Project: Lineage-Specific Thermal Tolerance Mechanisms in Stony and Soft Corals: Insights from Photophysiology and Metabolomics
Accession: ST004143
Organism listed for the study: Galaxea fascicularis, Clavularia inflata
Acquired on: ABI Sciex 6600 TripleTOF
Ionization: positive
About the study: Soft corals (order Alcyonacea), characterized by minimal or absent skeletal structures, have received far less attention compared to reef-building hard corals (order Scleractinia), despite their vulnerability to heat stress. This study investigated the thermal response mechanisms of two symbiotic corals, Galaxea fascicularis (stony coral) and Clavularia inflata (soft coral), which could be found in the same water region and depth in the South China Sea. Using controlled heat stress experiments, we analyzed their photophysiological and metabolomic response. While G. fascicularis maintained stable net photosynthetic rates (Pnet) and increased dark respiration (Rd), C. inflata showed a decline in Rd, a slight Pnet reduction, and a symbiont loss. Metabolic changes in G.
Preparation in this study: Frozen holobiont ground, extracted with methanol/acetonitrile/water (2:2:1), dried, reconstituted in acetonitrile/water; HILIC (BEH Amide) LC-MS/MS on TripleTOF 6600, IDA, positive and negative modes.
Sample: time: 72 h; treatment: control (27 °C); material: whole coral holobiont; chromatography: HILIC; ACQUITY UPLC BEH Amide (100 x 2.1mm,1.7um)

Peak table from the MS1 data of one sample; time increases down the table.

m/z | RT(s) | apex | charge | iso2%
480.309 | 196 | 4.9e6 | 1 | -
300.192 | 196 | 4.2e6 | - | -
266.211 | 196 | 2.6e6 | - | -
312.217 | 196 | 2.3e6 | - | -
289.158 | 196 | 2.1e6 | - | -
319.114 | 196 | 1.3e6 | - | -
339.289 | 196 | 1.2e6 | - | -
85.051 | 196 | 1.2e6 | - | -
494.361 | 196 | 1.1e6 | - | -
410.290 | 197 | 2.8e6 | 1 | -
365.193 | 197 | 1.7e6 | - | -
538.263 | 197 | 1.5e6 | - | -
436.319 | 197 | 1.2e6 | - | -
561.862 | 197 | 2.4e6 | - | -
490.328 | 197 | 1.9e6 | - | -
425.303 | 197 | 1.7e6 | - | -
550.336 | 197 | 1.2e6 | - | -
219.098 | 198 | 1.0e7 | - | -
112.051 | 198 | 7.2e6 | - | -
277.139 | 198 | 3.6e6 | - | -
132.102 | 198 | 2.6e6 | - | -
527.282 | 198 | 1.3e6 | - | -
594.364 | 199 | 5.3e6 | 1 | -
400.306 | 199 | 2.7e6 | - | -
402.322 | 199 | 2.3e6 | 1 | -
201.087 | 199 | 2.2e6 | - | -
600.411 | 199 | 2.0e6 | - | -
673.528 | 199 | 1.7e6 | 1 | -
413.236 | 199 | 1.7e6 | - | -
548.504 | 199 | 1.5e6 | - | -
427.390 | 199 | 6.7e6 | 1 | -
174.124 | 199 | 5.6e6 | - | -
454.330 | 199 | 3.9e6 | 1 | -
349.285 | 199 | 2.7e6 | 1 | -
155.082 | 199 | 1.1e6 | - | -
214.166 | 200 | 9.0e6 | - | -
178.134 | 200 | 8.9e6 | 1 | -
112.087 | 200 | 7.8e6 | - | -
659.513 | 200 | 6.4e6 | 1 | 8
534.488 | 200 | 4.9e6 | 1 | -
70.065 | 200 | 2.5e6 | - | -
415.157 | 200 | 1.6e6 | - | -
641.502 | 200 | 1.4e6 | - | -
155.129 | 200 | 1.4e6 | - | -
126.103 | 200 | 1.3e6 | - | -
516.478 | 200 | 1.1e6 | 1 | -
220.101 | 200 | 1.0e6 | - | -
413.374 | 201 | 4.4e6 | 1 | -
141.102 | 201 | 3.2e6 | - | -
74.097 | 201 | 2.8e6 | - | -
188.128 | 201 | 2.5e6 | - | -
440.314 | 201 | 1.0e6 | - | -
340.234 | 201 | 1.1e6 | - | -
288.217 | 202 | 3.8e6 | - | -
418.182 | 202 | 2.9e6 | 1 | -
299.160 | 202 | 2.1e6 | - | -
399.358 | 203 | 1.4e7 | 1 | -
347.183 | 203 | 3.3e6 | - | -
266.069 | 203 | 1.1e6 | - | -
388.306 | 203 | 6.6e6 | 1 | -
386.290 | 203 | 6.4e6 | 1 | -
195.135 | 203 | 2.6e6 | - | -
174.149 | 204 | 6.2e6 | 1 | -
592.348 | 204 | 1.4e6 | - | -
240.018 | 204 | 1.1e6 | - | -
440.205 | 204 | 1.0e6 | - | -
88.112 | 205 | 5.1e6 | - | -
398.290 | 205 | 2.6e6 | 1 | -
436.215 | 205 | 1.5e6 | - | -
385.342 | 205 | 1.1e6 | - | -
968.659 | 205 | 3.2e6 | 1 | 26
347.145 | 205 | 1.6e6 | - | -
513.267 | 205 | 1.5e6 | - | -
115.123 | 205 | 1.4e6 | - | -
604.346 | 205 | 1.3e6 | - | -
481.340 | 205 | 1.3e6 | - | -
384.274 | 206 | 5.1e6 | 1 | -
124.087 | 207 | 1.2e7 | 1 | -
940.628 | 207 | 1.7e6 | 1 | -
415.282 | 207 | 1.6e6 | - | -
382.259 | 207 | 1.3e6 | - | -
434.340 | 207 | 8.1e6 | 1 | -
286.201 | 207 | 4.8e6 | - | -
256.166 | 207 | 3.0e6 | - | -
452.350 | 207 | 1.5e6 | - | -
286.176 | 208 | 2.4e6 | - | -
174.113 | 208 | 2.2e6 | - | -
232.039 | 208 | 1.0e6 | - | -
420.324 | 209 | 1.7e6 | - | -
112.051 | 209 | 1.2e7 | 1 | -
298.090 | 209 | 5.8e6 | 1 | -
168.124 | 209 | 5.6e6 | - | -
140.034 | 209 | 3.4e6 | - | -
182.045 | 209 | 3.2e6 | - | -
154.014 | 209 | 2.1e6 | - | -
185.045 | 209 | 1.4e6 | - | -
358.098 | 209 | 1.0e6 | - | -
168.066 | 210 | 8.4e6 | 1 | -
467.225 | 210 | 3.4e6 | - | -
254.100 | 210 | 2.2e6 | - | -
222.073 | 210 | 1.1e6 | - | -
244.082 | 210 | 1.1e6 | - | -
154.061 | 210 | 1.1e6 | - | -
412.106 | 210 | 1.1e6 | - | -
250.080 | 210 | 1.1e6 | - | -
152.071 | 211 | 2.5e6 | - | -
207.105 | 211 | 1.5e6 | - | -
372.274 | 211 | 1.1e6 | - | -
307.224 | 212 | 6.6e6 | 1 | -
216.079 | 212 | 1.3e6 | - | -
177.066 | 213 | 5.4e6 | - | -
452.808 | 213 | 3.7e6 | 2 | -
84.045 | 213 | 1.3e6 | - | -
482.347 | 213 | 1.3e6 | 1 | -
351.287 | 213 | 1.2e6 | - | -
451.255 | 213 | 1.1e6 | - | -
351.253 | 213 | 6.0e6 | 1 | -
697.341 | 213 | 3.6e6 | - | -
294.229 | 213 | 3.3e6 | - | -
692.386 | 213 | 2.0e6 | - | -
252.218 | 213 | 1.7e6 | - | -
349.237 | 213 | 1.7e6 | - | -
695.325 | 213 | 1.5e6 | - | -
259.206 | 213 | 1.3e6 | - | -
247.092 | 213 | 1.0e6 | - | -
404.166 | 214 | 4.1e6 | - | -
397.219 | 214 | 1.6e6 | - | -
377.268 | 214 | 1.1e6 | - | -
235.990 | 214 | 1.1e6 | - | -
220.012 | 214 | 1.0e6 | - | -
116.107 | 215 | 3.3e6 | - | -
464.334 | 215 | 1.3e6 | - | -
160.108 | 216 | 7.8e6 | - | -
142.098 | 216 | 2.9e6 | - | -
471.416 | 216 | 2.4e6 | - | -
360.274 | 216 | 2.0e6 | - | -
180.150 | 217 | 8.3e6 | 1 | -
469.400 | 217 | 1.4e6 | - | -
279.229 | 217 | 1.2e6 | - | -
457.400 | 217 | 7.5e6 | 1 | -
402.235 | 217 | 1.4e6 | - | -
467.385 | 218 | 2.5e6 | - | -
594.364 | 218 | 2.1e6 | - | -
695.325 | 218 | 1.4e6 | - | -
241.119 | 218 | 1.2e6 | - | -
434.276 | 218 | 1.2e6 | - | -
198.079 | 219 | 5.9e6 | - | -
525.375 | 219 | 3.9e6 | - | -
160.097 | 219 | 2.5e6 | - | -
199.071 | 219 | 2.5e6 | 1 | -
697.341 | 219 | 2.1e6 | - | -
425.374 | 219 | 7.6e6 | 1 | -
258.145 | 219 | 7.6e6 | 1 | -
351.287 | 219 | 7.4e6 | 1 | -
465.367 | 219 | 3.2e6 | - | -
407.363 | 219 | 1.7e6 | - | -
304.132 | 219 | 1.2e6 | - | -
135.015 | 219 | 1.2e6 | - | -
453.209 | 220 | 8.4e6 | 1 | -
552.366 | 220 | 5.4e6 | 1 | -
441.369 | 220 | 3.8e6 | - | -
176.128 | 221 | 2.5e6 | - | -
411.358 | 221 | 1.8e6 | - | -
180.102 | 221 | 1.3e6 | - | -
538.350 | 221 | 3.4e6 | 1 | -
212.176 | 222 | 6.9e6 | 1 | -
260.186 | 222 | 5.6e6 | - | -
215.053 | 222 | 5.1e6 | - | -
218.118 | 222 | 1.6e6 | - | -
96.045 | 222 | 1.1e6 | - | -
230.186 | 222 | 1.1e6 | - | -
397.343 | 222 | 6.5e6 | - | -
497.344 | 222 | 3.5e6 | 1 | -
160.037 | 222 | 3.1e6 | - | -
437.336 | 222 | 2.5e6 | - | -
158.129 | 222 | 2.1e6 | - | -
796.621 | 222 | 2.0e6 | 1 | -
184.119 | 222 | 1.6e6 | - | -
196.108 | 222 | 1.6e6 | - | -
800.604 | 222 | 1.3e6 | - | -
119.060 | 222 | 1.1e6 | - | -
94.065 | 223 | 4.2e6 | - | -
252.134 | 223 | 2.6e6 | - | -
215.139 | 223 | 2.3e6 | - | -
242.150 | 223 | 2.3e6 | - | -
455.177 | 223 | 2.1e6 | - | -
258.097 | 223 | 1.5e6 | - | -
291.070 | 223 | 1.3e6 | - | -
201.160 | 223 | 1.3e6 | - | -
172.097 | 224 | 1.5e7 | 1 | -
368.193 | 224 | 3.3e6 | - | -
232.142 | 224 | 4.6e6 | - | -
214.119 | 224 | 2.3e6 | - | -
247.166 | 224 | 2.1e6 | - | -
253.127 | 224 | 1.5e6 | - | -
171.113 | 224 | 1.4e6 | - | -
140.093 | 224 | 1.2e6 | - | -
189.123 | 224 | 1.2e6 | - | -
137.046 | 225 | 4.5e6 | - | -
190.108 | 225 | 3.1e6 | - | -
